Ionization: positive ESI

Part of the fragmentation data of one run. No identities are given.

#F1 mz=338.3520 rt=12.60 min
mass/charge  abundance
69.0736      2
74.0634      2
79.0592      3
81.0744      3
83.0897      6
84.0883      1
85.1073      1
88.0805      13
91.0559      2
93.0760      3
95.0912      2
97.0683      1
100.0814     2
102.0962     9
107.0904     3
111.0836     2
116.1123     2
121.1071     2
130.1319     1
144.1488     1
158.1588     1
256.2730     100
257.2762     18
265.0255     1
338.3542     1

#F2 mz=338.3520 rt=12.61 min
mass/charge  abundance
69.0723      5
71.0886      2
74.0630      3
77.0418      2
79.0581      5
81.0730      6
83.0546      2
83.0899      9
86.0630      2
88.0796      16
91.0582      5
93.0748      9
95.0903      7
96.0884      1
97.0697      7
97.1060      7
100.0806     4
102.0956     12
105.0782     2
107.0898     4
109.1054     4
110.1121     1
111.1221     1
116.1146     2
121.1068     5
130.1278     2
135.1216     2
144.1457     2
149.1389     2
151.1581     1
248.9942     2
255.9326     1
256.2720     100
257.2755     20
265.0231     3
270.2716     1

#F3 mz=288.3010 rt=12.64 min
mass/charge  abundance
70.0696      38
71.0708      4
80.0567      4
82.0704      4
85.1060      5
86.0663      4
88.0814      100
91.0481      6
93.0780      5
102.0873     7
102.0999     21
104.0576     7
106.0900     66
107.0920     4
108.0092     9
109.0157     14
117.0609     11
148.0224     5
149.0353     100
150.0430     17
151.1355     5
162.0445     24
163.0523     11
170.1061     4
179.0072     4
193.0949     5
198.0889     7
205.0242     13
224.0293     7
248.9951     16
250.0038     6
250.9771     14
254.9294     4
270.2828     20
271.2860     4
288.2987     47

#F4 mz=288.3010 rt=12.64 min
mass/charge  abundance
55.0419      3
70.0695      48
81.0747      4
85.1073      11
88.0802      100
89.0801      5
102.0973     16
106.0916     91
107.0941     8
109.0140     7
116.0487     8
131.9756     3
136.0405     5
141.9794     4
144.0809     7
148.0302     7
148.0909     3
149.0369     67
150.0462     18
162.0451     30
163.0428     5
166.1029     4
176.0624     5
178.9666     5
179.0101     5
205.0214     12
222.9338     4
224.9478     3
226.2609     7
234.9338     13
244.1280     3
248.9954     32
250.9787     5
252.9562     8
270.2863     20
288.2981     70

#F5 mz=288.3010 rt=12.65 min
mass/charge  abundance
70.0713      14
71.0736      6
79.0641      4
88.0804      100
91.9971      6
102.0961     6
103.0998     4
106.0927     78
108.9812     4
110.0123     4
133.1004     5
141.9862     7
148.0863     5
149.0377     45
150.0435     8
150.0674     5
162.0462     8
174.1010     4
176.9923     5
178.9705     6
205.0240     20
209.1250     4
219.0858     4
222.9452     8
244.2934     5
245.2647     11
248.9953     16
250.9779     5
251.9433     4
252.9525     6
259.1184     4
260.1596     4
270.2798     18
270.3004     6
271.2934     5
288.3011     47

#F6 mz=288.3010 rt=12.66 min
mass/charge  abundance
70.0693      39
71.0697      10
74.0632      4
88.0804      100
89.0783      4
95.0953      5
102.0966     25
106.0914     69
107.9713     4
108.0809     3
109.0159     4
115.0322     6
133.0020     4
133.0160     4
133.0549     14
141.9854     16
144.0820     6
147.0120     4
148.0290     9
149.0337     44
150.0473     5
162.0443     13
163.0552     8
191.1135     5
193.9983     6
203.0045     6
206.0238     4
221.9914     7
226.2657     8
247.0176     6
248.9955     14
249.0129     9
250.9681     12
252.9620     7
270.2870     26
288.3005     47

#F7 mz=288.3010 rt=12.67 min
mass/charge  abundance
69.0505      3
70.0702      37
85.1034      2
85.1096      3
88.0795      100
88.1078      3
89.0835      10
96.0460      3
102.0970     24
103.0591     5
106.0897     44
114.0344     4
116.0680     5
118.0854     3
120.9847     3
149.0348     26
151.0390     3
160.0825     5
162.0442     8
178.9748     4
183.7856     4
186.0828     3
190.9830     3
205.0206     11
248.9957     16
249.0085     5
249.9748     4
250.0010     15
250.9843     25
252.9530     6
270.3005     8
271.2878     5
272.3147     3
274.1006     3
286.2933     5
288.2997     50

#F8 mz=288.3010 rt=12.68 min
mass/charge  abundance
68.0572      5
70.0693      41
71.0909      5
88.0808      100
93.0628      4
98.0094      7
102.0936     9
103.0561     7
106.0900     85
108.0734     4
124.0931     4
129.0683     6
148.1173     5
149.0347     19
149.1060     7
162.0466     8
163.0445     4
176.9868     4
179.0151     6
180.9489     5
183.9932     7
203.0000     4
203.0135     8
205.0225     19
207.0039     8
222.9436     7
226.2577     4
238.2671     4
240.9524     4
244.2725     9
248.9953     16
250.9753     11
252.9533     5
270.2875     29
271.2970     7
288.2997     63

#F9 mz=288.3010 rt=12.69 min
mass/charge  abundance
62.0650      3
70.0684      19
71.0923      3
85.1042      8
88.0786      100
95.0623      5
102.0949     19
103.0559     3
105.0752     5
106.0923     34
107.0924     4
117.0617     5
124.0935     3
132.0767     3
141.9827     5
149.0341     4
150.0673     3
177.0798     3
178.9797     7
179.0054     7
180.0041     4
192.9821     3
194.9993     6
203.0100     8
205.0237     17
207.0062     4
216.2072     3
222.9410     4
225.0124     3
226.9889     4
244.2667     3
248.9952     30
250.9767     14
270.2887     16
276.3185     3
288.2975     38

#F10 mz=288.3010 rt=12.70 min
mass/charge  abundance
70.0699      28
85.0982      14
85.1086      11
86.0636      7
88.0803      100
93.0732      7
102.0975     24
103.0614     7
106.0911     88
107.0897     7
109.0165     7
135.0026     4
150.0787     5
162.0489     6
174.0113     5
176.9857     7
177.0764     12
178.9704     14
186.0009     4
192.9922     7
203.0058     20
204.1685     5
205.0202     5
206.0236     4
206.9009     3
221.9672     3
223.0098     4
236.9494     5
244.2695     6
248.9972     25
249.0552     4
250.9746     13
269.0119     7
270.2862     7
271.2853     3
288.2982     62

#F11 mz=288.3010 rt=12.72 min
mass/charge  abundance
58.0719      3
70.0699      31
71.0879      8
84.0506      3
88.0801      79
89.0746      10
89.0824      4
98.0097      6
102.0985     13
106.0917     71
107.0552     3
107.0899     7
131.9417     3
138.9543     3
149.0373     5
166.1078     4
176.9870     3
178.9713     5
179.0088     6
182.9930     4
191.9789     4
192.9833     10
203.0134     9
205.0254     8
220.9592     3
220.9719     7
222.9575     7
222.9772     5
244.2673     10
248.9965     35
250.9709     7
251.0059     4
252.9579     15
266.9992     3
270.2861     18
288.3018     100

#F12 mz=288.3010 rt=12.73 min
mass/charge  abundance
70.0710      57
71.0900      7
77.0399      5
80.0536      6
81.0764      7
85.0958      10
85.1039      7
88.0812      100
100.0833     10
102.0967     18
106.0912     67
107.0790     6
148.0967     13
149.0309     14
176.9935     7
179.0085     24
181.0039     10
192.9857     5
203.0100     7
203.1577     9
204.9921     12
205.0317     8
205.0484     8
206.0200     6
206.9995     8
222.9445     28
225.9873     8
248.9966     32
250.0028     7
250.9712     9
252.9458     8
254.9415     7
268.9958     6
270.2870     17
271.2918     6
288.2999     61

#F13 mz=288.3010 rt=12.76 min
mass/charge  abundance
70.0675      19
79.0591      2
88.0786      100
92.0676      4
102.0961     10
106.0918     52
107.9915     4
108.0862     4
124.0978     3
133.1079     2
140.9508     3
144.0840     5
151.0295     4
157.0798     3
169.1763     3
179.0063     5
192.9849     7
194.9601     9
194.9975     3
203.0069     8
205.0221     27
205.0479     4
205.9473     4
206.0267     5
222.9440     5
226.2635     3
244.2679     8
248.9979     39
250.9752     8
251.0129     7
252.0256     3
252.9605     3
256.9370     2
258.0527     2
270.2895     9
288.2980     23

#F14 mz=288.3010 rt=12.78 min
mass/charge  abundance
57.0792      3
70.0700      34
71.0904      11
81.0778      3
85.1042      17
88.0815      100
89.0852      3
102.0519     3
102.0943     11
106.0918     42
120.0851     3
124.0880     3
130.0738     3
135.0013     3
145.0657     3
148.0913     3
149.0943     5
178.0034     4
178.9706     5
180.0045     9
192.9937     7
193.9899     3
204.0056     14
205.0177     9
205.7773     9
206.0209     5
226.2598     10
244.2661     6
245.2731     3
248.9964     41
249.9870     4
250.0645     5
250.9728     6
270.2882     18
272.3029     3
288.3008     48

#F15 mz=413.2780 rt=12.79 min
mass/charge  abundance
73.0506      5
83.0873      5
88.0266      15
89.0311      5
97.0712      5
100.1139     4
101.9111     5
116.0568     36
133.0214     20
135.1224     6
138.8903     8
145.1098     5
151.0278     21
152.0370     5
171.0166     16
171.0810     6
189.0221     20
202.2219     10
210.9585     15
241.2455     7
265.0260     6
301.1544     16
302.1481     6
302.1685     8
303.1585     6
320.3076     5
326.9769     100
327.9350     8
327.9740     7
328.9776     8
340.8592     13
350.3083     5
352.2895     13
371.1719     8
377.2971     6
399.0188     10

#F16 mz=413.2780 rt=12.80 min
mass/charge  abundance
73.0504      33
74.0512      6
81.0715      6
105.0717     32
108.0923     7
112.0813     7
116.0572     62
119.0356     6
125.1043     8
135.1008     6
143.0729     6
143.1112     16
147.0742     6
151.0283     10
171.0120     18
178.0827     9
189.0201     28
189.0339     20
199.1023     6
202.2346     6
220.1894     6
248.0607     8
250.9829     8
270.2847     6
295.1636     7
301.1504     45
320.9053     7
326.9695     100
327.2533     11
327.9799     26
328.9774     11
343.2628     7
344.9808     10
368.3266     6
371.1634     7
401.1761     6

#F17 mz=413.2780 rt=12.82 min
mass/charge  abundance
59.0337      7
73.0499      50
74.0500      9
88.0240      13
116.0590     61
130.8494     6
133.0264     14
147.0732     6
151.0339     13
151.0484     5
171.0099     15
172.0169     7
172.1077     5
172.1216     6
183.0926     7
189.0233     59
190.0220     22
191.0280     15
202.2222     22
230.2646     18
232.2596     11
244.2815     6
250.9862     6
254.9657     6
265.8469     10
267.0096     13
268.9840     14
270.2856     7
301.1499     39
302.1524     8
312.9666     10
326.9742     100
327.9767     43
371.1738     16
399.0254     6
413.2759     16

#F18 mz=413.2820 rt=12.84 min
mass/charge  abundance
73.0514      74
85.1077      8
88.0283      21
108.0827     13
116.0588     57
117.0573     8
118.9994     6
149.0558     7
151.0308     9
155.0767     7
171.0128     9
172.1218     9
184.8873     6
189.0236     36
202.2254     16
203.1478     6
230.2541     57
231.2586     13
250.9656     16
250.9729     22
250.9853     26
251.9720     14
252.9511     7
252.9758     13
253.9549     12
267.0062     66
268.0100     27
269.0078     16
272.9704     13
285.0157     11
301.1487     28
302.1512     9
326.9757     100
327.9764     32
328.9704     10
372.1796     6

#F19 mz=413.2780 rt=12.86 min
mass/charge  abundance
73.0503      45
74.0608      5
85.1102      4
88.0267      19
116.0577     12
144.0856     4
144.1025     4
147.0731     5
151.0472     7
171.0179     5
189.0248     6
195.0155     7
202.2237     11
212.2462     6
229.0795     7
230.2540     17
231.2695     4
250.9751     17
251.9801     14
252.9572     11
253.9571     8
254.9445     6
256.9286     14
267.0064     18
268.0070     10
268.9838     10
269.0048     14
270.9909     6
296.9279     5
301.1578     6
326.9774     100
327.1038     5
370.1708     4
371.1629     7
382.9541     6
413.2799     10

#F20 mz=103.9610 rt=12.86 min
mass/charge  abundance
62.9972      39
66.0515      39
67.0589      100
80.0513      69
81.0756      37
91.0407      64
92.0553      90
93.0563      37

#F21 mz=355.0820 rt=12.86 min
mass/charge  abundance
59.0399      11
70.0684      10
73.0508      75
75.0427      9
77.0108      10
77.0439      10
88.0807      30
89.0816      15
95.0893      8
100.0715     10
101.0463     8
111.1254     5
113.0858     13
116.0513     17
182.1280     5
193.9533     6
194.9661     8
207.0120     13
210.0961     14
216.1177     6
223.9506     5
250.9733     98
251.9848     12
252.9579     100
252.9846     12
256.9460     11
267.0099     54
269.0009     33
269.9706     5
273.0772     6
285.0068     10
286.0255     7
297.9368     7
313.3323     12
314.9320     5
322.1771     9

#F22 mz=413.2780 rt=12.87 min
mass/charge  abundance
59.9955      5
72.0471      7
73.0511      40
74.0533      7
91.0553      6
92.0587      6
109.1083     8
116.0607     38
117.0607     7
121.1001     7
133.0141     12
137.0053     14
156.1382     9
171.0126     9
172.1214     15
175.1585     6
198.1329     5
202.2276     7
226.2563     7
230.2526     14
242.0926     7
250.9809     18
252.9606     17
254.9507     6
267.0178     7
268.0089     18
269.0182     9
269.9937     6
286.0254     7
326.9746     100
327.9745     22
372.1751     7
384.1415     5
387.1750     5
389.1723     15
399.0002     5

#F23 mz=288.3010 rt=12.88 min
mass/charge  abundance
70.0685      70
71.0902      13
88.0797      100
89.9146      4
102.0952     9
106.0912     92
141.9870     4
143.0842     4
148.0931     10
150.0732     4
176.9921     4
178.9683     19
179.0094     6
179.0273     4
203.0119     6
205.0201     34
206.0247     6
207.0009     10
207.0249     7
222.9471     9
223.0354     9
225.0155     5
233.8877     4
235.0109     5
240.9566     6
248.9952     24
249.9921     4
250.9787     32
252.9551     7
254.8266     4
254.9359     5
266.9830     6
267.9998     4
270.2831     9
270.2981     18
288.2989     54

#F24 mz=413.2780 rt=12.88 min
mass/charge  abundance
72.9211      8
73.0518      55
74.0527      6
88.0253      32
93.0718      7
101.0452     9
116.0606     46
133.0192     18
135.0141     10
139.1230     8
172.1241     25
174.1317     6
189.0241     13
200.0933     9
203.1359     11
208.0844     10
222.1577     7
223.9454     9
224.2020     7
248.9854     15
249.1926     6
250.9707     7
252.9749     10
253.9607     12
268.9987     6
276.1461     17
301.1476     23
309.1672     13
326.9736     100
327.1064     8
327.9812     44
328.9777     12
371.1741     15
372.1504     9
383.2765     6
399.0118     6

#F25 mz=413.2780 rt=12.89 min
mass/charge  abundance
73.0500      29
74.0553      7
75.0311      3
81.0748      4
88.0258      38
95.0731      5
99.0474      3
116.0582     35
117.0580     7
119.0894     7
122.0676     6
126.0797     3
133.0189     4
134.0172     8
135.0855     4
147.0690     13
148.0647     11
148.0886     3
163.1187     4
170.1149     3
172.1244     7
175.0562     4
212.2486     7
241.2446     5
267.0138     21
269.9799     4
274.1907     4
326.9783     100
327.9787     26
328.9684     12
346.2502     5
359.8696     6
390.4689     4
395.3890     4
398.8390     5
399.0173     6

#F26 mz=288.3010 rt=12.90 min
mass/charge  abundance
68.0517      4
70.0701      28
71.0883      6
79.0562      4
84.0849      8
86.0632      6
88.0795      98
89.0753      3
89.0883      3
97.0793      3
102.0969     11
103.0986     9
106.0904     100
107.0935     7
132.0899     6
144.0842     5
150.0795     5
177.0011     4
178.9638     7
178.9790     5
192.9854     8
203.0102     4
205.0220     26
206.0314     10
213.2499     4
221.9641     6
222.9488     8
224.9444     3
248.9964     54
249.9928     9
250.9794     18
256.9598     5
265.9966     3
270.2929     20
271.2878     11
288.2996     58

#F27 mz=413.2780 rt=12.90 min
mass/charge  abundance
73.0518      8
73.1051      10
116.0583     34
120.0496     4
123.0897     5
124.0832     5
128.1439     14
133.0167     7
147.0692     4
151.0290     19
155.0856     5
156.1393     4
172.1227     18
172.1549     5
181.9178     4
185.1612     7
185.2071     4
188.8897     5
189.0168     9
212.2001     5
219.1857     13
230.9880     5
240.0672     5
242.0141     8
242.2543     4
264.9832     6
269.0312     5
301.1589     8
305.1784     5
323.8164     6
326.9764     100
327.9749     24
328.9788     16
366.3745     5
372.1657     5
375.0799     5

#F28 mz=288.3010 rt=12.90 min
mass/charge  abundance
68.0545      5
70.0680      54
71.0702      3
71.0903      6
86.1053      2
88.0799      100
89.0841      6
97.0500      2
102.0968     17
103.0967     4
104.0817     6
106.0788     6
106.0917     43
144.9935     9
146.1060     3
146.9485     3
161.1290     2
162.0843     8
176.9756     3
178.9708     4
192.9893     3
194.9554     13
203.0121     9
205.0145     8
207.0049     5
248.9950     43
250.9748     25
250.9963     7
252.9603     3
254.1258     4
254.9387     3
263.2542     2
268.9766     4
270.2897     12
271.2907     4
288.3011     42

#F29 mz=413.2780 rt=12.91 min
mass/charge  abundance
59.9932      4
73.0516      26
74.0529      4
88.0226      17
91.0659      4
97.1030      5
99.0465      4
107.0911     10
116.0558     65
121.1111     6
133.0210     7
143.0869     4
145.1050     6
147.1239     9
158.8859     6
159.0380     5
172.1233     12
188.1300     6
189.0236     5
203.1528     4
211.9591     7
213.0678     5
219.1747     9
224.9632     4
243.1780     9
250.9722     12
267.0114     13
269.0036     5
301.1504     4
326.9741     100
327.9782     46
328.0138     4
328.9681     7
334.1921     4
371.1862     4
383.9857     5

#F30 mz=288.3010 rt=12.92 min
mass/charge  abundance
70.0697      39
71.0713      7
85.1072      5
88.0800      100
89.0825      6
102.0942     20
103.0528     4
106.0919     41
118.0891     3
147.0816     6
169.0530     3
177.0021     3
180.0419     3
188.1673     3
190.9902     4
195.0012     4
203.0060     4
205.0058     3
205.0278     17
206.0231     5
207.0004     4
207.0122     3
207.0304     3
219.0525     3
221.9727     5
225.0155     5
248.9976     27
250.0040     7
250.9761     14
252.9493     3
252.9643     3
258.1163     3
267.0043     4
269.0026     4
270.2848     13
288.2991     55

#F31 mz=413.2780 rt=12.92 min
mass/charge  abundance
59.9969      6
71.9874      6
73.0427      38
73.0507      22
74.0493      8
86.0982      9
88.0262      7
88.0831      6
91.0583      6
116.0595     56
117.0581     8
117.0737     6
123.1223     6
133.0188     17
135.0333     7
137.0074     7
153.0591     6
154.0656     6
171.0191     6
185.1051     8
188.1718     6
189.0275     6
219.1843     6
230.2499     15
245.0937     7
251.2659     9
271.9900     6
324.9840     10
325.1382     7
326.9751     100
327.9727     45
333.3263     6
371.1689     6
372.0807     6
372.1774     6
382.9905     6

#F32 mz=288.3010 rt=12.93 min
mass/charge  abundance
65.0453      5
68.0604      3
70.0690      37
70.0808      6
71.0894      4
85.1073      6
86.0608      3
88.0802      100
88.1216      3
102.0964     18
106.0909     62
133.0203     6
176.9910     8
178.9735     3
179.0054     5
194.9973     4
202.0853     3
202.9904     5
203.0110     4
205.0152     31
210.9899     4
224.2481     3
226.2603     4
229.0151     3
231.0842     3
244.2649     4
248.9974     24
249.0228     3
250.9748     15
250.9933     4
252.9544     10
267.0164     5
267.9991     5
270.2872     28
271.2856     6
288.3005     47

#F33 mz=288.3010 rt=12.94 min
mass/charge  abundance
57.0708      2
66.0505      2
69.0737      3
70.0706      27
88.0802      100
88.1235      2
102.0951     10
106.0903     61
107.0997     3
149.0894     4
175.0144     3
176.9798     2
177.9837     5
178.9698     11
180.0049     3
192.9854     4
195.0019     2
203.0164     2
204.0038     4
205.0260     26
207.0044     3
208.0706     2
209.0739     4
222.9410     6
222.9627     2
242.2612     3
248.9981     16
250.0033     2
250.9831     13
252.9600     3
267.0142     2
269.0321     3
270.2874     9
270.3051     2
271.9647     2
288.3001     44

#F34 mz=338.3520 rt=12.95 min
mass/charge  abundance
67.0584      18
69.0739      57
71.0896      14
72.0847      6
77.0430      17
79.0589      41
81.0734      62
82.0775      8
83.0539      11
83.0900      90
84.0903      9
85.1053      15
86.0639      18
86.1006      8
91.0589      28
93.0740      85
95.0897      85
96.0891      7
97.0693      49
97.1059      100
100.0801     22
105.0737     7
107.0901     63
109.1050     30
110.1069     6
111.0853     29
111.1217     15
114.0969     20
121.1064     41
123.1200     9
125.1007     10
128.1124     7
135.1213     31
139.1160     9
149.1372     14
296.3434     7

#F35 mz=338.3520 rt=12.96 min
mass/charge  abundance
55.0584      8
67.0581      20
69.0739      56
71.0891      8
72.0829      9
77.0429      20
79.0582      53
81.0741      66
82.0760      4
83.0528      8
83.0898      100
84.0937      7
85.1060      9
86.0633      16
86.1011      10
91.0585      35
93.0743      81
95.0899      76
96.0930      7
97.0691      38
97.1058      93
100.0799     28
105.0741     5
107.0898     49
109.1056     24
111.0852     25
111.1224     17
114.0955     18
121.1059     33
123.1224     8
125.1006     12
128.1129     4
135.1220     31
149.1366     16
163.1553     5
296.3414     11

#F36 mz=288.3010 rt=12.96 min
mass/charge  abundance
57.0709      2
70.0692      23
71.0727      7
85.1043      5
88.0797      100
89.0842      7
102.0897     8
102.0962     4
102.1021     3
103.0917     2
104.0763     2
106.0918     58
132.9883     2
134.0733     2
170.1835     2
178.9729     5
179.0061     6
180.0065     2
184.1285     5
188.9861     2
203.0043     11
205.0249     12
206.0245     4
207.0123     2
222.9468     4
247.0175     3
248.9945     3
249.9947     3
250.9792     20
252.9805     2
254.9385     2
270.2660     2
270.2935     9
271.2984     4
272.3045     3
288.3005     51

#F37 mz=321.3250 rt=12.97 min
mass/charge  abundance
67.0578      5
73.0526      17
77.0409      5
79.0601      13
81.0737      31
83.0896      12
91.0582      6
93.0754      21
95.0904      41
97.1044      7
107.0891     6
109.1062     7
111.0839     3
121.1045     5
123.1211     5
135.1231     3
179.0060     3
189.0215     5
191.0101     12
192.9867     10
203.0045     3
205.0243     16
207.0393     21
248.9987     100
249.9975     27
250.9850     15
251.0027     3
253.9825     3
265.0293     88
266.0259     8
267.0129     11
267.0269     6
281.0617     54
282.0596     8
283.0701     5
299.0717     5

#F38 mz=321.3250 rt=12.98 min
mass/charge  abundance
65.0428      6
69.0754      6
77.0418      4
78.0409      7
79.0587      12
81.0752      30
83.0905      18
93.0745      23
95.0907      37
96.0917      5
97.0673      5
97.1046      10
105.0756     5
109.1048     11
110.1059     5
121.1021     7
135.1251     6
191.0082     13
192.9873     5
205.0236     14
206.0206     4
207.0382     11
248.9968     100
249.0312     4
249.9958     18
250.9814     20
251.9799     4
265.0294     77
266.0297     17
267.0150     11
267.0329     8
268.0036     4
281.0590     38
282.0601     15
283.0583     4
299.0797     4

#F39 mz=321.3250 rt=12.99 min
mass/charge  abundance
67.0581      12
69.0762      8
73.0498      8
77.0436      6
79.0596      21
81.0647      6
81.0745      21
83.0901      24
91.0562      14
93.0745      23
95.0894      39
97.1056      17
105.0745     4
107.0923     7
109.1060     16
110.1099     5
111.0845     7
121.1076     16
191.0025     9
192.0064     7
192.9857     6
205.0209     17
207.0381     25
208.0383     5
209.0184     4
248.9965     100
250.0003     27
250.9779     4
250.9949     13
265.0292     78
266.0285     12
267.0082     13
267.0300     7
281.0605     45
282.0612     7
283.0528     6

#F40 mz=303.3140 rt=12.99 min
mass/charge  abundance
65.0442      11
67.0580      21
77.0443      45
79.0577      49
81.0734      21
83.0903      10
88.0809      52
91.0586      77
92.0633      9
93.0745      100
95.0870      11
95.0934      38
105.0734     9
106.0943     5
107.0921     56
109.1059     13
119.9580     6
121.1067     23
133.1017     7
135.0938     18
135.1200     17
149.1347     7
189.0211     9
191.0054     6
192.9900     14
203.0094     6
205.0278     37
212.2475     8
236.9561     7
248.9989     85
250.9759     10
256.2705     13
257.2763     12
260.2603     6
265.0179     11
265.0518     11
